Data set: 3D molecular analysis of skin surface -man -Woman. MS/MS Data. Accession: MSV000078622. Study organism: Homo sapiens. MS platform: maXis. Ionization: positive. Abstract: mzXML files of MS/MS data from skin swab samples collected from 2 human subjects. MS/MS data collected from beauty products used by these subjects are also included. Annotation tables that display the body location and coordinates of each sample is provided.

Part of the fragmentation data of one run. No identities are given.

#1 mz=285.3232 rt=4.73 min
96.088 34
121.104 25
157.853 4
160.141 25
163.994 29
178.996 25
192.007 33
193.078 39
193.995 26
196.179 27
214.934 27
225.151 24
240.233 100
243.222 25
247.245 27
263.113 22
277.161 39

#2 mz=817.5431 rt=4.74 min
177.061 42
187.074 49
229.091 49
253.136 42
289.180 51
374.857 49
413.156 54
429.913 54
451.278 46
518.565 82
534.181 46
657.518 100
658.099 43
679.121 43
698.331 50
728.720 49
730.784 62
733.045 45
752.529 74
764.332 43
792.577 61
797.666 54
799.229 71
804.113 78
806.022 55
808.996 53
809.409 97
814.489 54

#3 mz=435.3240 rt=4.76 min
171.107 52
175.099 55
192.026 41
194.028 40
207.104 50
209.004 56
234.934 49
239.125 49
255.138 54
271.942 57
317.173 39
332.140 43
345.167 47
350.891 47
388.850 55
389.207 37
392.358 48
394.880 46
400.241 47
412.291 47
415.236 39
415.481 46
416.272 36
417.666 48
419.086 37
432.350 47
433.254 100
433.294 52

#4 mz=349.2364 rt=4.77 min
129.056 67
139.985 65
140.966 49
169.044 55
215.129 80
229.079 61
231.092 78
244.101 74
257.000 84
271.217 41
279.301 55
288.859 42
306.199 51
333.214 49
347.175 100
347.218 38

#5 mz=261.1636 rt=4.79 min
135.004 87
167.188 10
209.948 100
219.137 25
221.035 62
222.048 40
243.126 94
259.251 67

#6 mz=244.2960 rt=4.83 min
90.082 64
155.065 81
187.995 64
196.952 64
198.137 100
199.186 66
203.146 94
205.090 66
221.115 64
226.994 63
229.073 71
242.174 40
242.249 69

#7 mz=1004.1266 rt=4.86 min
137.063 49
279.092 34
338.263 53
371.172 41
480.208 31
528.952 34
608.134 31
706.040 37
707.632 33
728.312 44
741.186 34
790.305 30
820.605 40
836.918 50
853.503 40
871.218 31
932.766 44
943.162 34
943.997 100
950.951 33
951.203 30
956.543 40
958.636 33
960.195 38
969.367 38
974.683 30
998.715 38
1001.830 31

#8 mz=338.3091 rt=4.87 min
117.067 93
119.061 64
130.057 73
142.910 91
150.016 41
172.816 61
172.996 75
174.878 100
209.865 82
220.190 86
247.145 70
250.988 79
266.701 89
269.154 71
277.220 46
277.250 91
278.919 84
278.992 61
299.038 59
319.189 64
321.218 71
323.859 68
336.210 55

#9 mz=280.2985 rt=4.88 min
192.181 90
195.912 80
213.045 82
220.934 87
233.069 90
234.925 75
236.058 98
262.255 93
278.186 100

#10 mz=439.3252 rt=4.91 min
132.073 62
147.074 66
173.080 50
187.112 69
205.047 62
210.133 53
226.952 73
236.217 44
245.134 56
265.179 53
265.964 66
291.190 56
308.191 50
318.993 53
319.281 48
321.172 62
342.927 88
349.945 62
357.357 55
369.977 73
399.142 47
399.226 89
410.975 62
415.242 56
436.279 77
437.231 100
437.260 55
437.271 70

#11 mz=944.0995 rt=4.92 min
139.040 63
351.323 62
481.242 82
484.394 62
500.946 67
581.753 67
621.325 53
642.456 75
691.669 62
701.932 75
708.097 67
725.088 57
757.066 77
781.224 55
790.209 57
798.666 57
814.284 77
816.096 68
826.840 80
845.644 63
854.456 55
865.320 63
887.141 55
898.163 60
907.723 57
921.146 62
925.893 100
939.621 58

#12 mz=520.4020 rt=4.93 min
173.080 77
194.114 89
207.783 93
217.071 70
229.163 73
238.046 82
240.132 82
281.156 59
293.207 73
303.209 62
322.171 73
333.127 68
333.210 62
338.267 66
344.217 61
359.033 61
362.983 79
403.215 75
427.964 79
441.956 70
482.788 62
483.335 100
484.469 59
507.492 84
517.265 59
517.315 59
518.143 75
518.741 93

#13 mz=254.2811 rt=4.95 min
95.088 44
127.151 62
133.065 68
137.940 22
163.042 50
163.078 69
194.172 29
207.095 51
212.009 39
217.095 69
227.057 100
235.169 86
236.238 49

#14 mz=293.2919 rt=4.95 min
97.993 19
98.099 18
127.110 19
141.884 16
142.125 11
159.108 6
160.133 100
160.988 30
161.139 15
177.169 28
191.005 29
195.174 17
206.057 26
206.758 13
211.086 33
211.196 5
218.946 15
240.055 26
248.231 16
251.976 20
255.160 34
273.215 34
274.220 19
275.216 11
278.763 36
289.346 12
291.158 20
291.187 22

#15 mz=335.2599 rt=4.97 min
111.088 26
115.003 38
149.989 30
190.165 25
193.986 31
214.919 28
216.140 26
223.105 28
234.100 30
239.254 38
253.130 38
255.093 32
262.120 28
266.087 30
268.097 26
272.054 26
272.228 32
276.171 27
276.952 32
277.124 34
279.142 31
290.186 32
294.094 35
301.873 28
318.209 36
327.155 28
333.150 33
333.204 100

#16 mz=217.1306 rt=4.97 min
100.996 69
175.958 100
185.055 52
193.162 87
209.825 72
215.094 79

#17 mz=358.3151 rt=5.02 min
142.093 5
144.932 11
154.979 11
155.031 21
159.076 60
174.936 21
176.103 18
183.175 17
221.195 26
257.220 16
259.039 19
292.172 13
297.114 21
297.244 19
303.209 16
317.149 22
319.114 13
336.699 21
341.244 100
342.183 22
342.242 40
342.927 13
343.238 21

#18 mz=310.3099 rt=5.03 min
99.014 59
101.001 53
132.093 100
150.928 39
160.985 61
163.149 53
176.933 48
220.013 67
221.888 55
225.106 45
230.255 77
235.020 41
247.216 41
252.222 67
264.059 73
270.929 61
274.257 15
275.190 70
275.256 17
289.123 88
291.893 56
293.207 58
293.688 8
308.197 68
308.267 36

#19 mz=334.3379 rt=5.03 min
91.991 74
102.958 49
131.084 55
147.112 55
151.072 60
171.065 65
181.164 66
213.111 43
231.919 63
241.002 46
255.182 65
258.876 91
267.071 63
271.060 60
277.956 68
281.090 100
282.075 91
291.890 71
301.185 46
319.224 46

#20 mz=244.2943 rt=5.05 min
136.967 77
200.773 88
226.257 75
242.128 100

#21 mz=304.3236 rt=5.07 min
94.087 51
119.002 51
165.050 73
176.140 23
228.276 51
244.092 47
249.012 84
250.251 49
256.312 56
257.265 19
258.265 44
268.266 45
274.800 26
286.274 100
287.197 53

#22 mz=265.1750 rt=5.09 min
121.104 73
123.118 42
141.188 9
149.118 75
153.021 87
185.014 100
197.128 96
226.119 31
227.105 75
235.090 71
239.149 58
248.965 93
260.980 62
263.126 71
263.159 51

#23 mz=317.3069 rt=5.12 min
165.186 19
183.149 23
225.256 28
246.101 26
252.036 20
262.117 26
266.701 18
267.036 23
275.147 19
280.263 15
292.955 28
298.227 27
298.278 13
303.143 17
304.770 14
314.143 11
315.043 18
315.114 21
315.228 100
315.255 18
315.298 24

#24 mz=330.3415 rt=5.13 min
76.977 21
125.103 18
134.049 16
147.076 17
151.117 14
167.156 19
183.118 15
194.128 20
204.077 23
229.239 15
235.124 14
251.241 12
262.252 20
264.268 65
267.153 18
275.203 16
277.091 11
277.254 13
282.854 14
284.725 12
293.214 15
294.240 12
294.279 100
295.285 14
311.181 16
311.848 16
312.298 14
328.264 14

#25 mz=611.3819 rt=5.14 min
93.987 53
132.994 81
211.115 50
231.967 49
245.066 59
250.963 59
313.136 57
333.091 44
337.203 56
338.267 43
352.899 64
368.261 49
415.234 67
430.017 49
445.112 41
519.957 49
527.055 46
527.087 100
540.218 69
545.908 43
564.771 43
594.332 41
595.308 49
601.509 54
608.395 54
609.356 56
609.364 51
609.383 74

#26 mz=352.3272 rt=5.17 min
253.155 65
255.030 75
258.969 93
261.222 55
271.201 55
273.151 78
274.999 78
280.094 96
282.797 73
293.177 49
294.176 73
295.300 89
301.991 73
314.934 78
326.698 100
333.200 56
334.214 80
337.108 76
350.273 65

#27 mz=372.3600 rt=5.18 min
101.062 74
108.095 58
113.093 61
175.157 65
184.111 100
199.010 89
209.047 71
213.914 56
221.118 71
238.851 63
240.102 73
245.225 61
253.219 74
271.090 55
298.282 65
310.311 84
312.074 79
312.995 71
314.736 87
330.091 87
334.079 65
339.179 55
342.007 81
342.180 85
343.042 66
343.126 58
353.262 58
370.720 68

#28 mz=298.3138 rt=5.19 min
101.062 39
119.091 41
131.005 38
147.113 35
208.938 18
216.012 43
217.171 37
222.021 33
230.114 28
234.194 37
239.232 50
241.157 19
250.251 31
257.151 10
257.248 100
258.960 28
259.254 32
266.217 36
269.183 34
273.098 9
274.096 37
279.129 10
279.227 41
280.160 38
280.270 32
282.978 39

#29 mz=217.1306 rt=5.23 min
142.065 75
164.912 100
188.066 72
200.137 84
201.022 81
201.155 52
214.197 59

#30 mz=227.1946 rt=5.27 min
113.967 68
117.117 39
123.117 85
129.987 94
133.982 57
136.126 74
143.958 50
146.041 9
150.135 82
157.988 72
163.085 89
186.961 91
187.965 70
207.104 82
208.927 67
209.122 100
225.110 89

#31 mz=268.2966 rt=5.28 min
98.978 53
111.117 47
113.047 100
185.811 64
192.093 97
211.205 91
226.156 78
250.104 93
250.255 62
263.091 55
266.146 60
266.213 57

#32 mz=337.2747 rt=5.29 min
117.072 48
132.985 48
183.106 38
185.150 100
202.872 60
207.096 49
231.072 51
243.984 60
251.163 70
262.946 86
276.225 63
277.145 49
281.064 68
281.204 49
286.070 81
288.083 49
290.008 43
293.324 32
294.238 67
301.225 78
309.160 56
311.129 56
321.173 60
322.247 65
324.150 62
335.172 57
335.218 73

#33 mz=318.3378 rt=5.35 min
112.100 61
125.136 43
161.050 41
186.999 39
189.968 56
236.109 43
253.873 58
257.073 41
259.128 48
264.272 52
265.240 19
272.213 43
275.202 65
277.862 51
280.262 59
282.288 55
293.145 64
294.991 93
298.339 29
300.287 62
301.288 48
316.117 52
316.163 62
316.241 80
316.321 100

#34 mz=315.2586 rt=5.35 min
116.922 22
129.962 36
199.062 22
209.864 21
225.039 22
247.181 20
254.222 24
254.917 41
268.092 17
268.257 27
269.107 15
282.274 24
300.298 27
313.208 27
313.323 100

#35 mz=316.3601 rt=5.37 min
122.055 73
128.085 100
131.001 44
139.112 56
155.109 58
174.083 63
179.000 59
189.160 75
198.114 80
226.903 63
234.232 58
237.110 75
243.206 90
258.978 83
262.042 88
279.257 76
280.259 76
296.164 64
299.299 53
312.037 25
314.345 75

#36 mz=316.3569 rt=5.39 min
106.086 58
119.086 25
128.067 79
134.999 76
135.112 66
147.117 37
149.075 79
150.068 66
198.087 63
209.150 100
233.992 66
246.051 87
249.037 16
249.917 39
253.256 63
255.090 51
261.057 76
268.246 48
274.886 79
277.972 40
279.252 55
293.204 52
296.206 73
298.756 60
314.320 40

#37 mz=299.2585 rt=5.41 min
97.064 33
131.095 34
151.106 21
151.152 11
190.933 25
197.119 31
201.848 29
204.028 34
207.009 37
239.158 20
239.255 37
240.246 22
242.025 28
244.073 44
249.025 28
257.249 60
259.023 35
259.065 39
271.135 43
275.252 28
281.216 100
282.282 19
297.242 52

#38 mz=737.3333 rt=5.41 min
88.957 100
137.057 67
159.038 67
179.144 56
217.115 71
270.974 60
285.279 52
300.123 95
374.149 54
386.930 70
395.193 62
413.258 63
454.285 57
484.277 63
494.215 56
536.978 57
540.451 83
577.157 95
593.175 60
624.023 73
638.385 76
661.690 86
674.480 67
693.751 90
715.048 87
717.605 68
734.557 54
734.876 60

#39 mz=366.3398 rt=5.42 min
121.936 30
183.143 48
186.929 11
195.102 55
210.113 50
249.148 79
276.195 59
297.087 66
301.220 63
307.859 66
308.317 100
308.988 64
322.876 55
347.872 45
349.164 75
355.416 18
359.294 9

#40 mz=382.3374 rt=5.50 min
82.925 54
162.811 8
184.058 5
193.123 47
202.885 41
209.044 46
214.887 5
228.195 7
234.048 35
247.055 58
282.320 16
322.271 33
322.916 51
323.162 45
324.910 43
325.147 36
335.956 5
360.235 45
362.262 36
365.235 100
380.159 31

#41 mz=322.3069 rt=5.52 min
105.066 70
119.039 85
119.863 83
158.015 63
184.176 37
185.922 72
188.235 52
233.151 54
237.114 63
249.082 100
267.063 69
271.802 81
305.178 69

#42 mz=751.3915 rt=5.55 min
76.083 17
145.102 15
190.123 18
209.044 15
262.749 18
281.294 13
289.262 14
297.994 17
314.857 18
317.933 20
337.102 14
338.118 14
353.140 14
366.108 14
373.870 21
397.227 12
398.950 18
435.222 16
437.194 100
437.270 13
438.188 16
471.271 16
531.874 17
543.093 16
605.120 14
631.359 16
683.993 17
749.422 13

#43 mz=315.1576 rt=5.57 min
97.923 15
105.034 32
106.037 16
109.062 13
116.021 8
127.831 18
140.961 14
147.114 19
149.060 100
149.144 6
150.067 21
152.952 7
179.001 13
191.958 9
195.013 16
204.783 15
245.069 17
255.886 18
261.229 18
268.261 14
271.166 15
273.003 12
282.273 19
295.229 14
300.269 16
313.084 15
313.306 10

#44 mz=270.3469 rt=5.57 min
128.956 71
135.006 86
157.833 83
221.136 79
223.063 94
232.104 96
234.219 71
238.130 100
251.241 77
256.144 62
268.176 29

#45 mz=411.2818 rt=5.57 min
119.088 73
141.082 63
174.053 53
174.097 82
214.911 65
223.078 79
237.912 79
258.112 61
265.961 76
280.271 50
285.186 61
296.197 71
301.142 44
304.990 56
336.105 68
347.220 53
353.230 45
353.282 47
361.281 86
371.189 71
372.163 60
372.210 61
387.182 76
391.667 66
393.160 47
393.287 66
409.052 76
409.265 100

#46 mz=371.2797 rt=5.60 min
123.036 46
133.106 19
135.039 35
136.925 33
141.004 26
249.088 33
255.234 100
277.175 50
286.114 37
287.138 27
291.973 23
304.160 46
309.909 36
311.122 66
311.164 48
312.127 28
312.250 38
318.078 43
321.394 51
333.277 24
334.277 29
336.292 28
347.869 42
369.198 9
369.271 43
369.363 42

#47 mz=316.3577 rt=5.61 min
106.089 62
149.063 74
151.160 88
165.877 61
169.183 68
177.127 100
185.995 82
199.029 65
204.069 71
217.118 68
217.864 62
219.072 67
244.991 61
250.198 65
255.192 85
259.822 64
263.229 62
264.244 67
271.837 64
277.244 71
277.897 68
288.126 77
295.923 65
298.308 97
299.269 65
305.998 82
312.366 70
314.316 62

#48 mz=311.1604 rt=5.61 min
95.087 47
121.099 36
142.942 46
155.035 45
182.108 53
185.865 48
195.133 29
221.927 27
229.107 30
229.854 40
253.102 36
268.061 56
268.257 38
269.226 18
272.231 42
272.885 48
275.313 14
277.181 25
291.194 36
294.880 35
296.294 100
307.155 24
309.192 38

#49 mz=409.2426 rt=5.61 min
102.946 100
139.019 64
174.000 53
182.105 72
204.982 83
217.174 58
219.161 47
221.938 98
237.114 49
239.070 75
241.166 87
265.109 57
311.129 77
325.111 72
341.250 55
343.127 75
359.317 53
367.076 66
369.083 81
379.225 49
379.415 51
388.181 49
389.025 53
389.189 51
391.241 85
392.277 75
407.158 75
407.200 79

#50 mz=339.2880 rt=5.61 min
113.061 41
113.093 53
147.076 46
198.996 37
209.168 17
218.005 60
260.898 11
268.254 43
275.135 49
278.076 64
287.819 36
289.990 28
299.168 43
317.213 22
337.105 100
337.205 60

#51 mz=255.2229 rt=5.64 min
114.044 20
149.047 96
150.930 94
193.906 73
195.182 98
196.081 65
199.026 88
209.035 100
213.079 86
214.097 88
229.926 76
252.969 92
253.225 84
253.263 76
